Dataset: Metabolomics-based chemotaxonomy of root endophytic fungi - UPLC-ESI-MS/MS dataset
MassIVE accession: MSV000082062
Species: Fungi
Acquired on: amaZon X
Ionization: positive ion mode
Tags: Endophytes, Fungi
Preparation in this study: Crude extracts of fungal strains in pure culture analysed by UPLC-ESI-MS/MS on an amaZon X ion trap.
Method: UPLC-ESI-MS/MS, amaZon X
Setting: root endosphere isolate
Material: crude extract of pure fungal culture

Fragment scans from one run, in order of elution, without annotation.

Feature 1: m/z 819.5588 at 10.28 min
# > 33 %
517.149, 713.286, 731.236, 783.298, 801.318, 802.268
# 8–33 %
518.181, 535.169, 569.267, 570.245, 587.214, 695.290, 696.269, 714.276, 732.257, 765.244, 784.296
# ≤ 8 %
536.115, 605.245, 623.258, 737.204, 766.221

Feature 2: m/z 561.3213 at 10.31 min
# > 33 %
366.958, 367.930, 384.928, 410.937, 543.208
# 8–33 %
176.988, 197.057, 274.997, 285.030, 334.905, 368.917, 370.076, 380.860, 385.923, 411.885, 519.176, 525.150, 527.089, 529.084, 543.705, 544.027, 544.259

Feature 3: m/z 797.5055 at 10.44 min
# > 33 %
565.265, 566.253, 583.253, 601.250, 602.221, 725.239
# 8–33 %
507.116, 525.131, 543.054, 584.240, 726.240, 761.289, 777.361, 779.264, 795.528
# ≤ 8 %
526.192, 707.247, 751.244, 763.326, 769.290, 778.255, 780.159

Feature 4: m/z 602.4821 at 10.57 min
# > 33 %
286.997, 302.985, 519.078
# 8–33 %
196.909, 247.951, 264.151, 282.172, 300.179, 518.835, 520.165, 547.193, 584.257
# ≤ 8 %
171.085, 189.105, 225.043, 241.022, 265.159, 283.117, 287.801, 329.147, 469.269, 566.280

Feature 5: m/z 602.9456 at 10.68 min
# > 33 %
300.176, 519.106, 569.155, 586.292
# 8–33 %
282.222, 287.028, 302.977, 310.226, 327.916, 328.254, 396.059, 520.069, 521.224, 544.218, 558.191, 568.212, 570.072, 583.301, 584.262
# ≤ 8 %
265.147, 414.237, 585.220

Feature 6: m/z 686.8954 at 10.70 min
# > 33 %
666.667, 667.659, 669.261
# 8–33 %
354.058, 481.057, 503.170, 543.140, 643.304, 644.286, 648.557, 667.242, 668.255, 668.700, 670.237
# ≤ 8 %
355.021, 380.995, 425.078, 459.135, 491.002, 509.072, 649.702, 659.281

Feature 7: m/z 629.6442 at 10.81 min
# > 33 %
394.012, 411.022, 495.061
# 8–33 %
193.007, 324.977, 340.014, 340.968, 385.107, 395.034, 412.038, 496.083, 521.136
# ≤ 8 %
276.961, 312.984, 342.043, 369.037, 497.077, 507.093, 522.093, 543.163, 611.292, 612.185

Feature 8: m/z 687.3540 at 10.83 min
# > 33 %
667.645, 669.258
# 8–33 %
354.038, 615.263, 643.287, 659.316, 668.622, 670.274
# ≤ 8 %
326.044, 340.938, 380.959, 425.042, 466.928, 481.070, 491.036, 551.122, 553.093, 605.213, 616.297, 644.313, 649.593, 660.277

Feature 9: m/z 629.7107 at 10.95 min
# > 33 %
340.003, 393.978, 411.052, 495.055
# 8–33 %
192.962, 324.961, 342.048, 369.003, 384.968, 412.050, 496.043, 521.137, 601.197, 611.244
# ≤ 8 %
340.968, 383.040, 452.986, 481.046, 503.091, 522.145, 543.157, 585.292

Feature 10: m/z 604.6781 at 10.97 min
# > 33 %
282.234, 300.102, 585.183, 586.307, 587.272
# 8–33 %
265.171, 270.253, 280.138, 301.124, 314.989, 332.097, 381.084, 422.902, 425.017, 426.068, 523.175, 544.277, 550.147, 559.236, 561.189, 575.248, 588.133

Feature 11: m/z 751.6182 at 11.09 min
# > 33 %
681.219, 682.231
# 8–33 %
663.206, 664.296, 709.316, 710.308, 711.290, 733.259, 734.271
# ≤ 8 %
275.035, 409.012, 477.043, 555.135, 587.197, 631.362, 667.294, 669.280, 670.159, 705.313, 732.298, 735.327

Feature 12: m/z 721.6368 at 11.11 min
# > 33 %
525.134
# 8–33 %
467.062, 526.129
# ≤ 8 %
343.040, 448.938, 468.046, 489.045, 505.087, 507.206, 527.101, 543.175, 639.232, 702.200, 703.302, 705.232

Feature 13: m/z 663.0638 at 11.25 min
# > 33 %
467.080
# 8–33 %
324.981, 468.059, 481.048, 577.232, 661.342
# ≤ 8 %
286.993, 326.018, 343.043, 367.059, 403.005, 466.255, 543.192, 551.271, 578.266, 589.203, 601.283, 631.306, 643.103, 645.141, 645.351, 646.448

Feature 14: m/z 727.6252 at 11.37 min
# > 33 %
709.316, 710.257
# 8–33 %
446.986, 711.279
# ≤ 8 %
285.005, 448.013

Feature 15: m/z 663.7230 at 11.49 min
# > 33 %
577.261, 645.380, 646.363
# 8–33 %
324.979, 467.062, 578.226, 589.285, 647.392
# ≤ 8 %
326.030, 388.937, 468.073, 579.366, 617.306

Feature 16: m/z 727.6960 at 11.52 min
# > 33 %
709.317, 710.272
# 8–33 %
447.007, 711.275
# ≤ 8 %
285.032, 448.023, 452.039

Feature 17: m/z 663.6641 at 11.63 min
# > 33 %
324.989, 577.238, 645.322, 646.318, 647.349
# 8–33 %
325.981, 326.974, 467.095, 578.239, 589.324, 626.402, 627.368, 644.416
# ≤ 8 %
389.005, 481.137, 482.059, 535.149, 551.205, 579.345, 607.245, 633.349, 661.380

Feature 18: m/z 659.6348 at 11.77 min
# > 33 %
324.961, 545.126
# 8–33 %
325.991, 546.076, 615.276, 616.351
# ≤ 8 %
340.918, 477.147, 628.238, 629.373, 631.246, 641.198

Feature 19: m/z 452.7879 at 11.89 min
# > 33 %
312.246
# 8–33 %
310.318, 313.189
# ≤ 8 %
172.108, 184.025, 314.220, 432.969, 434.048

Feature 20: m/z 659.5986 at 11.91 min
# > 33 %
324.963, 624.398, 642.414
# 8–33 %
325.964, 404.064, 545.097, 606.459, 612.367, 613.378, 625.545, 643.361
# ≤ 8 %
313.021, 366.094, 387.136, 398.075, 418.119, 434.078, 546.127, 577.390, 589.238, 595.386, 640.347

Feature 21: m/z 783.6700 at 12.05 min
# > 33 %
699.277, 700.215, 747.382, 765.378, 766.395
# 8–33 %
701.199, 748.356, 781.469
# ≤ 8 %
447.055, 501.270, 525.290, 571.128, 597.406, 651.367, 655.339, 656.330, 670.308, 698.562, 729.329, 730.346, 749.378, 767.383

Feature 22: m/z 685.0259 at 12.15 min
# > 33 %
666.636, 667.605
# 8–33 %
648.581, 668.600
# ≤ 8 %
282.219, 325.014, 572.286, 630.659, 649.631

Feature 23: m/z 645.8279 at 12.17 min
# > 33 %
324.935, 441.081, 615.301, 616.277
# 8–33 %
281.000, 326.009, 328.956, 340.943, 384.994, 423.004, 563.049, 565.197, 591.339, 599.372, 617.326, 626.316, 627.329, 628.337, 629.370
# ≤ 8 %
366.902, 533.091, 547.148

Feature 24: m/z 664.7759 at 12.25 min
# > 33 %
628.428, 629.447, 646.416
# 8–33 %
630.470, 647.389
# ≤ 8 %
282.201, 398.045, 579.300, 581.266, 607.297, 648.562

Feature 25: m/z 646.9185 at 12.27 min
# > 33 %
324.947, 441.052, 591.216, 615.293
# 8–33 %
193.928, 255.022, 272.981, 291.002, 294.050, 328.840, 346.964, 385.048, 442.086, 463.004, 535.094, 565.146, 592.393, 616.333, 627.313, 628.410, 629.363
# ≤ 8 %
564.197

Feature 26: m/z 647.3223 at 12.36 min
# > 33 %
441.088, 617.287
# 8–33 %
189.071, 234.852, 324.905, 325.129, 326.963, 328.976, 346.958, 385.016, 442.053, 477.160, 478.949, 535.163, 565.259, 588.383, 591.245, 592.252, 615.333, 618.341, 628.331, 630.268

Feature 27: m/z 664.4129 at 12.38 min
# > 33 %
551.169, 607.240, 628.363, 629.371, 646.457
# 8–33 %
264.157, 282.210, 287.004, 303.021, 310.147, 467.094, 468.117, 480.964, 608.309, 609.289, 633.291, 644.534, 645.354, 647.244, 647.644, 648.488, 662.465

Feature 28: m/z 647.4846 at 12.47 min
# > 33 %
234.896, 441.060, 591.227, 617.329
# 8–33 %
328.907, 329.946, 347.099, 367.058, 385.034, 385.971, 403.001, 441.984, 442.188, 442.960, 505.104, 565.108, 592.334, 593.361, 618.278, 628.492, 629.259, 630.326

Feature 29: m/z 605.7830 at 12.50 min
# > 33 %
324.955, 519.172
# 8–33 %
325.969, 340.983, 501.043
# ≤ 8 %
207.053, 286.981, 302.962, 394.929, 414.116, 454.053, 491.218, 504.069, 520.057, 523.022, 525.152, 586.429

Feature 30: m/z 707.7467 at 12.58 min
# > 33 %
489.063, 689.282, 690.294
# 8–33 %
490.084, 513.113, 514.091, 645.324, 646.334, 691.309, 693.300
# ≤ 8 %
287.017, 365.033, 415.040, 461.060, 491.044, 515.037, 531.040, 647.258, 651.273, 653.196, 679.302, 688.374
